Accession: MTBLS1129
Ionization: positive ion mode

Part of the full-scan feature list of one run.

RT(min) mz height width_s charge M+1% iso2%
7.13 514.307 8.6e3 1 - - -
7.13 265.660 8.5e3 3 - - -
7.13 527.818 6.7e3 2 - - -
7.13 566.260 5.5e3 3 - - -
7.13 508.862 5.4e3 2 - - -
7.13 485.233 4.1e3 3 - - -
7.13 297.244 4.0e3 3 - - -
7.14 265.656 8.0e3 4 - - -
7.14 548.343 1.7e4 2 - - -
7.14 425.266 1.1e4 2 1 26 -
7.14 403.282 8.3e3 3 - - -
7.14 419.256 4.9e3 6 - - -
7.15 286.684 1.0e4 3 1 25 -
7.15 548.837 9.3e3 3 - - -
7.15 311.256 5.9e3 3 - - -
7.15 556.392 4.0e3 3 - - -
7.15 572.613 3.5e4 3 - - -
7.15 550.810 2.9e4 2 1 10 -
7.15 513.294 2.5e4 3 1 33 -
7.15 550.930 1.3e4 2 1 32 -
7.15 657.344 1.3e4 3 1 26 -
7.15 672.296 7.8e3 3 1 54 24
7.15 651.327 5.8e3 3 1 40 -
7.15 237.219 4.7e3 4 - - -
7.15 61.008 4.1e3 10 - - -
7.16 634.340 2.3e4 3 1 28 7
7.16 81.521 1.2e4 10 - - -
7.16 303.661 1.1e4 3 - - -
7.16 286.681 1.1e4 4 2 45 -
7.16 569.360 9.3e3 3 2 57 -
7.16 295.678 7.2e3 3 - - -
7.16 304.655 4.1e3 4 - - -
7.16 618.362 3.9e3 3 1 53 -
7.16 303.668 1.0e4 4 - - -
7.16 450.316 6.1e3 1 1 24 -
7.16 640.349 3.9e3 4 - - -
7.17 110.008 5.9e3 8 - - -
7.17 336.645 4.8e3 4 - - -
7.17 488.357 2.1e4 5 1 28 -
7.17 142.978 8.5e3 8 - - -
